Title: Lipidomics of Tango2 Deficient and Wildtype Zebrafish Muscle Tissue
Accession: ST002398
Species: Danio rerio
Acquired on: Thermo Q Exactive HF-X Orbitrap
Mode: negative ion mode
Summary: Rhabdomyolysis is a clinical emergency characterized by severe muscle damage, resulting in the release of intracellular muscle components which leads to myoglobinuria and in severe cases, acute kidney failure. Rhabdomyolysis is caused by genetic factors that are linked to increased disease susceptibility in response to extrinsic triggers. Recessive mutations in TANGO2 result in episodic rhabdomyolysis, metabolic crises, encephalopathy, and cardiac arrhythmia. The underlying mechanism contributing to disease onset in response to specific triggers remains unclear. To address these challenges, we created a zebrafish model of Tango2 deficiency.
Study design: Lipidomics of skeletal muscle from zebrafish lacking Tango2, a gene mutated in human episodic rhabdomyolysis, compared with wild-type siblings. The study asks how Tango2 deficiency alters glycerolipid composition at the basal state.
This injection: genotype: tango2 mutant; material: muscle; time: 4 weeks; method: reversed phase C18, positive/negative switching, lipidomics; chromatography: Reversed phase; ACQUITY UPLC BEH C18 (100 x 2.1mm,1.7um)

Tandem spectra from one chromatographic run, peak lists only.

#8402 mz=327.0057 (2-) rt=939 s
strong (>30%): 327.0057
medium (5-30%): 216.9594 286.9889 307.0014
weak (<5%): 56.1123 59.4738 65.7593 106.3021 119.0996 132.5935 194.9391 239.0105 246.9983 272.3862 278.9869 302.0161 309.2453 333.9214

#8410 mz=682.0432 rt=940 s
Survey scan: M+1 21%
strong (>30%): 213.0143 453.0334 682.0416
medium (5-30%): 143.0107 215.8794 215.9058 239.0115 650.0538
weak (<5%): 229.0099

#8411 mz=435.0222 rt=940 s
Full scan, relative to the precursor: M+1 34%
strong (>30%): 435.0231
weak (<5%): 152.9942 218.9194 218.9453 327.0070 347.0127 354.9855 367.0192 395.0139 415.0191

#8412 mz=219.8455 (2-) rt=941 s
strong (>30%): 219.8455
medium (5-30%): 160.8415
weak (<5%): 60.9455 129.8665 159.8932 166.8655 184.8762 201.8345 201.8789 202.8868 237.8565

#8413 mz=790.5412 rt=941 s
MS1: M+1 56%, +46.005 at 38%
strong (>30%): 55.9272 133.1524 152.9958 246.8427 249.2807 283.2646 428.9060

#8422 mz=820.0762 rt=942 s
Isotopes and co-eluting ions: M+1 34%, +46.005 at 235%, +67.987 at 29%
strong (>30%): 820.0800
medium (5-30%): 60.9459 105.1328 145.9498 186.1010 225.9531 269.2474 354.7581 702.2941

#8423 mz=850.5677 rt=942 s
strong (>30%): 59.9455 60.9441 182.0794 631.5525 702.2734 702.4342

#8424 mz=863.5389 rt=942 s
strong (>30%): 60.9456 60.9488 213.0149 260.7328 515.1597 575.7054 590.5799 701.9587

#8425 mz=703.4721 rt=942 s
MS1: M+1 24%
strong (>30%): 78.9581 218.9484 239.2379 375.2332
medium (5-30%): 53.8952 65.9541 144.1396 146.8588 301.6991 393.2415 573.6362

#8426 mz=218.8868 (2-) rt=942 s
strong (>30%): 160.8415 170.9870 174.9902 178.9921 190.9921 198.9818 198.9994
medium (5-30%): 60.5957 61.9872 79.5064 129.8665 132.9898 142.8978 155.1354 157.8852 158.8918 172.8825 175.0361 184.8766 199.0183 201.8342 202.8876

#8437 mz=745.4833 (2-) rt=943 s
strong (>30%): 78.9580 152.9950 281.2495
medium (5-30%): 60.9472 72.1634 78.8247 153.4030 218.4116 255.2327 256.2372 285.0816 301.6550 348.6339 359.0383 417.7306 655.3055

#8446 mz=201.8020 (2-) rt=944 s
strong (>30%): 164.8357 166.8327 201.8019
medium (5-30%): 159.8931

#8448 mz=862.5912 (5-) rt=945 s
strong (>30%): 618.0788 701.6354 1033.9080 1365.5330 1896.7502 3597.6240

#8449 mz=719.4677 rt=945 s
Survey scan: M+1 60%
strong (>30%): 78.9580 152.9952 255.2342
medium (5-30%): 60.9504 60.9534 131.0320 174.9008 184.8732 235.2397 268.8644 281.2474 391.2295 391.9467 401.4111 481.9789 495.1351 709.1387

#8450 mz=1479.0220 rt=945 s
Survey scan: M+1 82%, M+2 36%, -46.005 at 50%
strong (>30%): 102.0098 152.9957 255.2312 279.2314 281.2475 709.3519 722.9879 792.1418
medium (5-30%): 415.2315

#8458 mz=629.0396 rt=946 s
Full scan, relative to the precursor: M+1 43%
strong (>30%): 629.0394
weak (<5%): 60.9534 84.0888 121.9551 461.0074 501.0162 521.0200 609.0368

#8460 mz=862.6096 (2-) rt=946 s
strong (>30%): 60.5939 213.0141 219.0579 219.0829 573.0710
medium (5-30%): 60.4288 60.5662 86.2089 130.8559 139.9979 197.8361

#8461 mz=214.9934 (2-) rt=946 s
strong (>30%): 125.8724 166.9921 182.8599 194.9879 214.9935
medium (5-30%): 54.6849 59.0129 60.4420 60.5931 116.9945 128.9951 153.1278 157.8625 159.0425 163.4905 164.9950 171.1015 175.0010 195.0060 197.1173 219.0498 219.0760

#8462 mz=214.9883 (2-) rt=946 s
strong (>30%): 125.8726 166.9926 182.8589 194.9872 219.0509
medium (5-30%): 55.1742 60.5938 63.9408 125.0958 128.9957 141.6381 153.1283 157.8629 159.0418 159.6355 167.0107 186.9989 195.0054 197.1183 212.3303 228.6433

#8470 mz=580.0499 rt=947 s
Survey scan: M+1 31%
strong (>30%): 580.0499
medium (5-30%): 367.0356
weak (<5%): 60.9488 140.9948 172.1014 249.9037 491.0466 540.0361 559.0373 560.0398

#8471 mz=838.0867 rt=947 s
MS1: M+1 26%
strong (>30%): 60.9453 152.9951 283.2647 838.0866
medium (5-30%): 60.9485 72.0787 171.8759 207.9000 244.8616

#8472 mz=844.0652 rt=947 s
strong (>30%): 60.9500 60.9534 708.5797 844.0627
medium (5-30%): 63.9248 309.2119 440.2086

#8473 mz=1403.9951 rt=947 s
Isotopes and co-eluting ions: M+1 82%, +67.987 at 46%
strong (>30%): 152.9953 255.2327 281.2468 301.7036
medium (5-30%): 104.0633 220.9817 345.7539 391.2237 665.4147 702.4842 1270.3398

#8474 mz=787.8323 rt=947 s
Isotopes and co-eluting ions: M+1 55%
strong (>30%): 60.9426 78.9582 152.9953 283.2650 702.3315 787.8348
medium (5-30%): 354.0033 439.4381 669.7078

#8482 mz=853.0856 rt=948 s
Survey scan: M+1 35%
strong (>30%): 853.0863
medium (5-30%): 60.9457 213.0153 301.7085

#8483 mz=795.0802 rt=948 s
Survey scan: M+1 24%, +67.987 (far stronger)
strong (>30%): 60.9482 702.7913 795.0755
medium (5-30%): 60.9450 97.9190 152.9946 385.0309 699.0852

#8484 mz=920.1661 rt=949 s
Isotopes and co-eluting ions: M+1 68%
strong (>30%): 215.2051
medium (5-30%): 215.1803 284.7045 677.9634 854.6929 920.1537

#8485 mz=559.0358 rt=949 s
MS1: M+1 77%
strong (>30%): 559.0359
weak (<5%): 58.0077 75.0075 136.9736 411.0020 519.0233 539.0292

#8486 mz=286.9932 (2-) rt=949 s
strong (>30%): 286.9922
medium (5-30%): 217.5541 236.9949 246.9987 266.9834
weak (<5%): 60.6486 80.4069 88.5900 89.9818 114.1657 116.9941 216.9875 217.5282 226.9921 305.0047

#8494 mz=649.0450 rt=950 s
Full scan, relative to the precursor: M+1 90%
strong (>30%): 649.0461
medium (5-30%): 435.0223
weak (<5%): 77.0592 85.1182 213.0142 281.2099 308.3397 347.0101 367.0206 387.0229 395.8550 521.0246 580.0560 629.0424 637.1907

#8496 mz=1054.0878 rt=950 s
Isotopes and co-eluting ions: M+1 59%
strong (>30%): 218.1097 1054.0879
medium (5-30%): 105.1289 198.2031 488.1243 650.9982 908.7817

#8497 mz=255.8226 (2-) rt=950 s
strong (>30%): 219.8454

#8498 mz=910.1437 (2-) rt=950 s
strong (>30%): 84.2732 87.4473 104.1146 105.4771 245.9303 273.8526 301.7076 316.8000 455.0078 702.1783 805.4157 910.1354

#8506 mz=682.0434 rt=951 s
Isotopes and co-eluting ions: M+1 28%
strong (>30%): 213.0145 453.0334 682.0410
medium (5-30%): 143.0111 215.8770 215.9033 650.0495
weak (<5%): 239.0110

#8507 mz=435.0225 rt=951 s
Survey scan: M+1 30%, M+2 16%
strong (>30%): 435.0232
weak (<5%): 60.9508 152.9948 301.7088 306.9977 327.0058 347.0122 354.9816 367.0176 395.0085 415.0201

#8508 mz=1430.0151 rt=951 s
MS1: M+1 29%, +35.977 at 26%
strong (>30%): 152.9959 218.9364 255.2334 281.2462
medium (5-30%): 231.1660 657.0569 815.9626

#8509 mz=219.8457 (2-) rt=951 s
strong (>30%): 219.8455
medium (5-30%): 160.8418
weak (<5%): 60.9473 159.8934 174.8406 184.8762 201.8347 201.8798 202.8878 237.8563

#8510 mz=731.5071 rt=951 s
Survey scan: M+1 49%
strong (>30%): 78.9580 267.2697 403.2649 701.2620
medium (5-30%): 60.9420 111.1143 422.8055 480.8557

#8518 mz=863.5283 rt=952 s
strong (>30%): 60.9454 60.9483 68.0477 71.0245 133.9809 169.8475 213.0146 548.8472 604.2262 702.0788 721.9822

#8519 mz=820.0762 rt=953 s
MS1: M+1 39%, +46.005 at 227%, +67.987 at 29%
strong (>30%): 218.9675 820.0771
medium (5-30%): 101.8665 118.8528 152.9408 152.9953 170.0225 204.7752 206.0240 218.9432 269.2492 273.9750 354.8478 380.3789

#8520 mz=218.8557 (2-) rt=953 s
strong (>30%): 160.8418 170.9875 174.9892 178.9930 198.9815 199.0004 215.2836 215.3099
medium (5-30%): 60.8558 60.8590 61.9874 132.9901 135.0242 154.9918 158.8923 172.8838 175.0378 190.9923 191.0105 199.0182 201.8349 202.8857

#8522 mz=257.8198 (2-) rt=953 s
strong (>30%): 219.8454 221.8424

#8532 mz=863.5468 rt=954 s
strong (>30%): 60.9461 213.0156 301.7059

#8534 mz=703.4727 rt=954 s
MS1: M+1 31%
strong (>30%): 78.9580 239.2384 375.2315
medium (5-30%): 60.9412 60.9442 94.0362 152.9952 154.1938 191.8125 331.0499 393.2424 482.4779 486.7282 572.1045 701.2676

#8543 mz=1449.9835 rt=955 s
strong (>30%): 152.9950 255.2314 277.2160 279.2327 281.2471
medium (5-30%): 148.1179 415.2281 455.2496 1015.4184

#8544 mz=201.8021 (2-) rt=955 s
strong (>30%): 164.8356 166.8327 201.8018
medium (5-30%): 159.8930

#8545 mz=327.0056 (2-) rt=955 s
strong (>30%): 327.0053
medium (5-30%): 286.9921 307.0011
weak (<5%): 50.3871 53.5632 56.2531 60.9474 68.5043 71.3308 103.1099 149.8431 201.6323 267.0114 278.9872 309.2435

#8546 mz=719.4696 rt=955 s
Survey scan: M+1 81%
strong (>30%): 78.9579 152.9952 255.2329
medium (5-30%): 60.9426 60.9460 121.1433 255.2597 281.2494 391.2202 702.1848

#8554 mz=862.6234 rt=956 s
strong (>30%): 214.9820 215.0083
medium (5-30%): 60.9506 73.9031 213.0152

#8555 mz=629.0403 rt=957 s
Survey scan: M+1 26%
strong (>30%): 629.0396
weak (<5%): 60.9515 96.9719 309.2256 360.8491 481.0096 609.0285

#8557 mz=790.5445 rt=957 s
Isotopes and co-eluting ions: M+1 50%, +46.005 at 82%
strong (>30%): 60.9469 67.8849 78.9580 152.9961 255.2334 283.2657 327.2349 701.8162 742.8552 778.7791

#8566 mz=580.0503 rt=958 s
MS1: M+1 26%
strong (>30%): 580.0502
medium (5-30%): 367.0356
weak (<5%): 60.9470 471.0281 491.0495 511.0476 540.0317 559.0369 560.0451

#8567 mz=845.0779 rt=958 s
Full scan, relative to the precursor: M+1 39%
strong (>30%): 219.0467 219.0728 523.0715 845.0731
medium (5-30%): 509.3380 695.7174

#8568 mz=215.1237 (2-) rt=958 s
strong (>30%): 125.8725 166.9922 182.8599 194.9872
medium (5-30%): 57.2350 60.9505 128.9951 129.7117 153.1279 157.8624 159.0421 161.6009 164.9957 167.0079 168.3133 171.1019 195.0062 197.1181 219.0403 219.0720 229.5764

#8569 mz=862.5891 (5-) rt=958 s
strong (>30%): 301.6611 321.8391 329.5406 701.9344 2179.2397 3592.4177
medium (5-30%): 302.7825 466.9234

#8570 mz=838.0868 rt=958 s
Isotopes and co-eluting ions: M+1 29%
strong (>30%): 152.9954 283.2639 838.0837
medium (5-30%): 60.9411 60.9442 78.9111 78.9581 214.1596 214.2480 226.2496 592.0762 632.7376 702.0058 708.1248

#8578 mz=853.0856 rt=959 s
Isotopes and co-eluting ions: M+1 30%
strong (>30%): 853.0876
medium (5-30%): 60.9458 60.9488 144.0956 213.0155 502.4707 702.7194

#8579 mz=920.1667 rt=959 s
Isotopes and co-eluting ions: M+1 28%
strong (>30%): 495.1628 610.4984 702.0828 916.9282 920.1689

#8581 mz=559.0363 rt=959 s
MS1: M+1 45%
strong (>30%): 559.0360
weak (<5%): 218.8716 488.0457 507.8806 539.0311

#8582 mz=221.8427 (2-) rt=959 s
strong (>30%): 221.8425
medium (5-30%): 162.8386 176.8365
weak (<5%): 58.4396 60.5977 99.9246 112.8813 115.9197 118.8987 121.0285 141.8672 147.9016 154.9920 176.9053 177.9128 203.8320 203.8754 204.8826 209.9700 218.8571 218.8816 219.8456
